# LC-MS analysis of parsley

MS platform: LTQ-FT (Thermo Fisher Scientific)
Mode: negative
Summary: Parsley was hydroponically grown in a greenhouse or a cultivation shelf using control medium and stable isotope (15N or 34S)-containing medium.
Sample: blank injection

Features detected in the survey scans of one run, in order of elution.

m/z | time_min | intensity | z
526.1981 | 93.48 | 2.5e3 | -
480.4436 | 93.48 | 2.0e3 | -
502.2814 | 93.48 | 8.3e2 | -
425.0105 | 93.48 | 7.2e2 | -
502.2872 | 93.53 | 8.1e2 | -
1348.9360 | 93.58 | 1.0e3 | -
451.3071 | 93.58 | 7.6e2 | -
613.3965 | 93.58 | 7.4e2 | -
1343.8946 | 93.63 | 1.2e3 | -
543.3907 | 93.63 | 8.8e2 | -
520.3420 | 93.68 | 1.2e3 | -
475.2705 | 93.68 | 1.1e3 | -
341.2338 | 93.68 | 8.5e2 | -
385.2962 | 93.68 | 7.5e2 | -
273.1347 | 93.73 | 7.8e2 | -
521.2604 | 93.78 | 7.5e2 | -
442.0078 | 93.83 | 8.5e2 | -
581.5952 | 93.88 | 2.6e3 | -
746.4949 | 93.88 | 7.3e2 | -
552.5105 | 93.93 | 1.4e3 | -
1227.7740 | 93.93 | 1.1e3 | -
442.9738 | 93.93 | 1.1e3 | -
611.4168 | 93.93 | 9.2e2 | -
455.3381 | 93.93 | 8.5e2 | -
497.3486 | 93.93 | 8.5e2 | -
280.9833 | 93.93 | 7.4e2 | -
512.3968 | 93.98 | 1.1e3 | -
581.6135 | 94.03 | 2.8e3 | -
526.2254 | 94.03 | 2.6e3 | -
613.9248 | 94.03 | 1.9e3 | -
736.7087 | 94.03 | 1.8e3 | -
330.9802 | 94.03 | 9.5e2 | -
507.2735 | 94.03 | 8.8e2 | -
277.1450 | 94.03 | 8.2e2 | -
650.0417 | 94.08 | 2.8e3 | -
581.6228 | 94.08 | 2.4e3 | -
526.2323 | 94.08 | 2.2e3 | -
613.9334 | 94.08 | 1.9e3 | -
480.4656 | 94.08 | 1.9e3 | -
480.4733 | 94.08 | 1.6e3 | -
552.5353 | 94.08 | 1.6e3 | -
850.0519 | 94.08 | 1.3e3 | -
442.0281 | 94.08 | 1.2e3 | -
1004.5954 | 94.08 | 1.1e3 | -
409.2867 | 94.08 | 9.3e2 | -
442.0341 | 94.08 | 7.9e2 | -
954.8597 | 94.13 | 8.5e2 | -
812.9574 | 94.18 | 9.4e2 | -
567.3026 | 94.18 | 7.5e2 | -
743.4655 | 94.23 | 8.2e2 | -
311.2595 | 94.23 | 7.0e2 | -
526.2198 | 94.28 | 2.1e3 | -
497.3123 | 94.28 | 7.1e2 | -
480.4781 | 94.33 | 7.3e2 | -
650.0529 | 94.33 | 7.3e2 | -
526.2121 | 94.38 | 3.2e3 | -
613.9159 | 94.38 | 2.6e3 | -
480.4586 | 94.38 | 2.5e3 | -
1381.2648 | 94.38 | 2.5e3 | -
736.6978 | 94.38 | 2.2e3 | -
552.5270 | 94.38 | 2.1e3 | -
690.6550 | 94.38 | 2.0e3 | -
1105.0247 | 94.38 | 1.9e3 | -
850.0333 | 94.38 | 1.6e3 | -
442.0205 | 94.38 | 1.5e3 | -
409.2808 | 94.38 | 1.3e3 | -
502.2972 | 94.38 | 1.2e3 | -
1004.5734 | 94.38 | 1.2e3 | -
789.3151 | 94.38 | 1.2e3 | -
381.0537 | 94.38 | 1.1e3 | -
356.4703 | 94.38 | 9.5e2 | -
207.0517 | 94.38 | 8.2e2 | -
394.6621 | 94.38 | 8.1e2 | -
1112.3250 | 94.38 | 7.2e2 | -
1004.5626 | 94.42 | 1.4e3 | -
1227.7922 | 94.42 | 1.2e3 | -
293.1796 | 94.42 | 1.0e3 | -
502.2878 | 94.42 | 9.7e2 | -
425.0209 | 94.42 | 8.7e2 | -
995.9411 | 94.42 | 7.6e2 | -
507.2738 | 94.47 | 8.7e2 | -
650.0212 | 94.52 | 2.6e3 | -
736.6877 | 94.52 | 2.1e3 | -
1381.2470 | 94.52 | 2.0e3 | -
690.6458 | 94.52 | 1.9e3 | -
850.0168 | 94.52 | 1.6e3 | -
552.5205 | 94.52 | 1.6e3 | -
789.3031 | 94.52 | 1.2e3 | -
920.8516 | 94.52 | 9.1e2 | -
778.4723 | 94.52 | 8.2e2 | -
749.4291 | 94.57 | 8.4e2 | -
381.3016 | 94.62 | 1.3e3 | -
445.2086 | 94.62 | 7.5e2 | -
508.4822 | 94.67 | 1.2e3 | -
551.5052 | 94.67 | 1.0e3 | -
480.4391 | 94.67 | 9.6e2 | -
425.0133 | 94.67 | 7.5e2 | -
581.5914 | 94.72 | 3.0e3 | -
650.0097 | 94.72 | 2.6e3 | -
526.2036 | 94.72 | 2.5e3 | -
736.6740 | 94.72 | 2.1e3 | -
613.9010 | 94.72 | 2.0e3 | -
850.0063 | 94.72 | 1.5e3 | -
409.2721 | 94.72 | 1.3e3 | -
1343.8970 | 94.72 | 1.2e3 | -
381.0473 | 94.72 | 9.7e2 | -
356.4633 | 94.72 | 8.3e2 | -
702.5425 | 94.72 | 7.4e2 | -
281.0706 | 94.77 | 1.0e3 | -
384.2760 | 94.82 | 1.2e3 | -
563.3070 | 94.82 | 7.5e2 | -
468.2355 | 94.82 | 7.2e2 | -
581.5989 | 94.87 | 3.2e3 | -
480.4548 | 94.87 | 2.2e3 | -
613.9092 | 94.87 | 2.2e3 | -
409.2786 | 94.87 | 1.2e3 | -
1348.9353 | 94.87 | 1.1e3 | -
579.3024 | 94.87 | 8.6e2 | -
521.2607 | 94.87 | 7.1e2 | -
1227.7668 | 94.92 | 1.2e3 | -
581.4065 | 94.92 | 8.3e2 | -
395.3168 | 94.92 | 7.4e2 | -
812.4774 | 94.92 | 7.4e2 | -
526.1948 | 94.96 | 3.1e3 | -
480.4398 | 94.96 | 1.8e3 | -
526.1793 | 94.96 | 1.2e3 | -
520.3413 | 94.96 | 1.2e3 | -
357.2470 | 94.96 | 8.5e2 | -
311.2230 | 94.96 | 7.8e2 | -
329.1611 | 94.96 | 7.6e2 | -
339.2365 | 95.01 | 9.3e2 | -
793.5135 | 95.01 | 9.2e2 | -
480.4314 | 95.06 | 2.6e3 | -
552.4977 | 95.06 | 2.5e3 | -
736.6601 | 95.06 | 2.3e3 | -
690.6213 | 95.06 | 2.1e3 | -
442.0023 | 95.06 | 1.7e3 | -
409.2583 | 95.06 | 1.6e3 | -
1008.9535 | 95.06 | 1.2e3 | -
381.0364 | 95.06 | 1.1e3 | -
295.2281 | 95.06 | 9.7e2 | -
900.9515 | 95.06 | 7.9e2 | -
413.3276 | 95.06 | 7.7e2 | -
849.9889 | 95.11 | 1.5e3 | -
649.9844 | 95.11 | 9.2e2 | -
581.5651 | 95.11 | 8.8e2 | -
960.9685 | 95.11 | 7.1e2 | -
408.2690 | 95.16 | 1.6e3 | -
409.2630 | 95.16 | 9.4e2 | -
669.3621 | 95.16 | 9.1e2 | -
232.9250 | 95.16 | 7.0e2 | -
442.0082 | 95.21 | 1.7e3 | -
409.2669 | 95.21 | 1.5e3 | -
381.0437 | 95.21 | 8.9e2 | -
356.4579 | 95.21 | 8.2e2 | -
451.3433 | 95.21 | 7.4e2 | -
397.3327 | 95.21 | 7.2e2 | -
743.4660 | 95.26 | 8.3e2 | -
369.2652 | 95.26 | 8.2e2 | -
273.1347 | 95.26 | 8.1e2 | -
1144.9302 | 95.26 | 7.7e2 | -
453.3223 | 95.26 | 7.4e2 | -
327.2544 | 95.30 | 1.2e3 | -
271.2282 | 95.30 | 1.2e3 | -
743.5025 | 95.30 | 8.3e2 | -
862.9539 | 95.30 | 7.0e2 | -
613.9175 | 95.35 | 1.8e3 | -
285.0291 | 95.35 | 1.1e3 | -
442.0240 | 95.35 | 1.0e3 | -
557.3701 | 95.35 | 7.4e2 | -
1035.8416 | 95.35 | 7.1e2 | -
367.2858 | 95.40 | 2.6e3 | -
850.0365 | 95.40 | 1.7e3 | -
513.3438 | 95.40 | 8.3e2 | -
442.0312 | 95.45 | 1.4e3 | -
431.2289 | 95.45 | 9.8e2 | -
381.0627 | 95.45 | 8.9e2 | -
495.3691 | 95.45 | 8.7e2 | -
425.0308 | 95.45 | 8.5e2 | -
613.9252 | 95.50 | 2.7e3 | -
650.0427 | 95.50 | 2.7e3 | -
526.2273 | 95.50 | 2.7e3 | -
736.7120 | 95.50 | 2.1e3 | -
690.6684 | 95.50 | 2.1e3 | -
482.4282 | 95.50 | 8.7e2 | -
746.4951 | 95.50 | 8.3e2 | -
920.8697 | 95.55 | 1.3e3 | -
895.9472 | 95.55 | 9.3e2 | -
752.5692 | 95.55 | 8.4e2 | -
581.6298 | 95.60 | 2.2e3 | -
526.2363 | 95.60 | 1.9e3 | -
442.0273 | 95.60 | 1.7e3 | -
249.1500 | 95.60 | 1.3e3 | -
427.3068 | 95.60 | 9.8e2 | -
636.3603 | 95.60 | 8.7e2 | -
409.2966 | 95.65 | 1.1e3 | -
765.5556 | 95.65 | 8.8e2 | -
789.3211 | 95.70 | 1.4e3 | -
409.2914 | 95.70 | 8.8e2 | -
736.7022 | 95.74 | 2.9e3 | -
480.4666 | 95.74 | 2.8e3 | -
1381.2878 | 95.74 | 2.7e3 | -
690.6593 | 95.74 | 2.3e3 | -
552.5354 | 95.74 | 2.1e3 | -
1105.0435 | 95.74 | 2.0e3 | -
1004.5895 | 95.74 | 1.9e3 | -
409.2870 | 95.74 | 1.3e3 | -
356.4760 | 95.74 | 1.1e3 | -
381.0591 | 95.74 | 1.1e3 | -
334.8723 | 95.74 | 9.4e2 | -
840.1502 | 95.74 | 9.2e2 | -
511.4010 | 95.74 | 8.2e2 | -
611.4166 | 95.74 | 7.7e2 | -
641.4278 | 95.74 | 7.3e2 | -
449.9447 | 95.74 | 7.1e2 | -
960.9670 | 95.74 | 7.0e2 | -
786.4442 | 95.79 | 3.3e3 | 1
408.2684 | 95.79 | 2.1e3 | -
524.1933 | 95.79 | 1.4e3 | -
474.2864 | 95.79 | 7.3e2 | -
758.5005 | 95.84 | 1.8e3 | -
570.1987 | 95.84 | 1.4e3 | -
681.9608 | 95.84 | 8.7e2 | -
356.4699 | 95.84 | 8.2e2 | -
516.7287 | 95.84 | 7.9e2 | -
555.3541 | 95.84 | 7.6e2 | -
581.5965 | 95.89 | 3.2e3 | -
650.0180 | 95.89 | 3.0e3 | -
526.2077 | 95.89 | 3.0e3 | -
1381.2326 | 95.89 | 2.8e3 | -
736.6838 | 95.89 | 2.2e3 | -
690.6422 | 95.89 | 2.2e3 | -
552.5173 | 95.89 | 1.9e3 | -
1105.0127 | 95.89 | 1.7e3 | -
681.4504 | 95.89 | 1.1e3 | -
795.9533 | 95.89 | 8.9e2 | -
945.9431 | 95.89 | 8.9e2 | -
480.4505 | 95.93 | 2.2e3 | -
409.2728 | 95.93 | 1.1e3 | -
356.4646 | 95.93 | 7.7e2 | -
650.0097 | 95.98 | 3.1e3 | -
613.8989 | 95.98 | 2.2e3 | -
442.0103 | 95.98 | 1.5e3 | -
425.0133 | 95.98 | 1.0e3 | -
569.4063 | 95.98 | 8.5e2 | -
581.5875 | 96.03 | 3.3e3 | -
526.2003 | 96.03 | 3.2e3 | -
690.6329 | 96.03 | 2.0e3 | -
920.8419 | 96.03 | 1.1e3 | -
502.2807 | 96.03 | 1.0e3 | -
527.3960 | 96.03 | 8.4e2 | -
425.0057 | 96.03 | 7.8e2 | -
356.4603 | 96.03 | 7.1e2 | -
526.1931 | 96.08 | 2.7e3 | -
595.2973 | 96.08 | 8.0e2 | -
745.5473 | 96.13 | 1.1e3 | -
657.4589 | 96.13 | 9.2e2 | -
293.1794 | 96.13 | 8.7e2 | -
461.2948 | 96.13 | 8.4e2 | -
337.1330 | 96.13 | 7.6e2 | -
453.3226 | 96.13 | 7.5e2 | -
581.5778 | 96.18 | 3.0e3 | -
436.3437 | 96.18 | 2.2e3 | -
526.1854 | 96.18 | 2.0e3 | -
571.3856 | 96.18 | 1.2e3 | -
1079.7705 | 96.18 | 9.2e2 | -
381.0427 | 96.18 | 8.4e2 | -
523.3648 | 96.18 | 8.2e2 | -
785.5043 | 96.18 | 7.4e2 | -
505.2659 | 96.18 | 7.1e2 | -
480.4439 | 96.27 | 2.1e3 | -
552.5063 | 96.27 | 1.8e3 | -
849.9989 | 96.27 | 1.5e3 | -
789.2866 | 96.27 | 1.3e3 | -
409.2675 | 96.27 | 1.2e3 | -
495.3329 | 96.27 | 8.8e2 | -
989.8365 | 96.27 | 8.4e2 | -
311.2232 | 96.27 | 8.4e2 | -
649.9988 | 96.32 | 2.9e3 | -
736.6596 | 96.32 | 2.3e3 | -
480.4353 | 96.32 | 2.1e3 | -
690.6201 | 96.32 | 2.1e3 | -
356.4549 | 96.32 | 9.2e2 | -
342.2655 | 96.32 | 9.1e2 | -
451.3434 | 96.32 | 8.8e2 | -
455.3381 | 96.32 | 8.2e2 | -
547.3131 | 96.32 | 7.9e2 | -
583.3859 | 96.32 | 7.2e2 | -
245.1034 | 96.32 | 7.0e2 | -
685.4732 | 96.37 | 9.1e2 | -
809.4579 | 96.37 | 8.4e2 | -
373.1871 | 96.37 | 7.9e2 | -
277.1449 | 96.37 | 7.7e2 | -
1058.9493 | 96.37 | 7.5e2 | -
408.2690 | 96.42 | 1.9e3 | -
1004.5643 | 96.42 | 1.5e3 | -
526.2287 | 96.42 | 1.2e3 | -
650.0514 | 96.42 | 1.0e3 | -
453.3590 | 96.42 | 9.2e2 | -
895.9481 | 96.42 | 8.9e2 | -
752.5680 | 96.42 | 8.3e2 | -
850.0156 | 96.46 | 1.5e3 | -
520.3415 | 96.46 | 1.4e3 | -
441.3224 | 96.46 | 1.1e3 | -
681.4508 | 96.46 | 9.8e2 | -
579.3028 | 96.46 | 8.2e2 | -
552.5290 | 96.51 | 2.1e3 | -
1004.5820 | 96.51 | 1.4e3 | -
409.2853 | 96.51 | 1.4e3 | -
789.3150 | 96.51 | 1.3e3 | -
1227.8014 | 96.51 | 1.2e3 | -
502.2991 | 96.51 | 1.1e3 | -
517.3487 | 96.51 | 1.0e3 | -
960.9700 | 96.51 | 9.8e2 | -
957.1388 | 96.51 | 7.5e2 | -
650.0305 | 96.56 | 3.3e3 | -
690.6561 | 96.56 | 2.3e3 | -
850.0322 | 96.56 | 1.7e3 | -
920.8625 | 96.56 | 1.2e3 | -
381.0555 | 96.56 | 9.3e2 | -
642.5762 | 96.56 | 8.1e2 | -
329.1607 | 96.56 | 7.8e2 | -
356.4656 | 96.61 | 9.9e2 | -
740.5237 | 96.61 | 8.3e2 | -
469.2295 | 96.61 | 8.0e2 | -
545.2970 | 96.61 | 7.3e2 | -
581.6027 | 96.66 | 3.2e3 | -
1381.2661 | 96.66 | 2.4e3 | -
442.0146 | 96.66 | 1.7e3 | -
480.4698 | 96.66 | 1.3e3 | -
1112.2446 | 96.66 | 9.8e2 | -
409.2807 | 96.66 | 9.7e2 | -
330.9800 | 96.66 | 8.2e2 | -
381.0626 | 96.66 | 7.1e2 | -
327.2545 | 96.70 | 9.3e2 | -
639.4484 | 96.70 | 8.1e2 | -
483.3333 | 96.75 | 9.6e2 | -
831.9508 | 96.75 | 9.0e2 | -
356.4719 | 96.75 | 7.8e2 | -
524.1936 | 96.75 | 7.4e2 | -
515.3021 | 96.75 | 7.0e2 | -
793.5145 | 96.80 | 1.1e3 | -
285.0291 | 96.80 | 1.0e3 | -
480.8156 | 96.80 | 9.6e2 | -
425.0165 | 96.80 | 8.4e2 | -
613.3958 | 96.80 | 7.6e2 | -
516.2348 | 96.86 | 1.1e3 | -
551.5051 | 96.86 | 7.3e2 | -
325.1846 | 96.91 | 2.0e3 | -
1118.8813 | 96.91 | 8.8e2 | -
207.0517 | 96.91 | 8.4e2 | -
423.3121 | 96.91 | 8.4e2 | -
509.3490 | 96.91 | 7.9e2 | -
762.5983 | 96.91 | 7.7e2 | -
448.5421 | 96.91 | 7.6e2 | -
341.2337 | 96.91 | 7.6e2 | -
397.2964 | 96.91 | 7.4e2 | -
527.3598 | 96.95 | 9.4e2 | -
567.3912 | 96.95 | 7.9e2 | -
845.9493 | 96.95 | 7.6e2 | -
415.2341 | 97.00 | 9.0e2 | -
1112.2168 | 97.00 | 7.7e2 | -
271.1918 | 97.00 | 7.7e2 | -
480.4559 | 97.05 | 2.5e3 | -
385.2961 | 97.05 | 7.4e2 | -
650.0412 | 97.10 | 3.3e3 | -
613.9290 | 97.10 | 2.5e3 | -
736.7112 | 97.10 | 2.3e3 | -
552.5367 | 97.10 | 2.1e3 | -
1033.8411 | 97.10 | 1.6e3 | -
468.2348 | 97.10 | 1.0e3 | -
408.2689 | 97.15 | 2.0e3 | -
642.3871 | 97.15 | 7.0e2 | -
676.3904 | 97.20 | 7.2e2 | -
649.9954 | 97.24 | 3.0e3 | -
526.1892 | 97.24 | 3.0e3 | -
613.8856 | 97.24 | 2.2e3 | -
480.4350 | 97.24 | 2.1e3 | -
745.5457 | 97.24 | 1.0e3 | -
502.2726 | 97.24 | 1.0e3 | -
482.4280 | 97.24 | 8.9e2 | -
995.9416 | 97.24 | 8.5e2 | -
521.2603 | 97.24 | 8.1e2 | -
779.5181 | 97.24 | 8.0e2 | -
749.4291 | 97.24 | 7.7e2 | -
1026.9438 | 97.29 | 1.1e3 | -
581.5161 | 97.29 | 7.3e2 | -
613.8948 | 97.34 | 2.7e3 | -
736.6732 | 97.34 | 2.5e3 | -
480.4418 | 97.34 | 2.4e3 | -
552.5063 | 97.34 | 2.0e3 | -
850.0022 | 97.34 | 1.9e3 | -
623.4168 | 97.34 | 7.0e2 | -
408.2687 | 97.38 | 1.6e3 | -
485.3488 | 97.38 | 8.2e2 | -
499.3276 | 97.38 | 7.4e2 | -
555.3542 | 97.43 | 9.2e2 | -
413.3277 | 97.43 | 8.1e2 | -
741.5159 | 97.43 | 8.0e2 | -
489.2705 | 97.43 | 7.3e2 | -
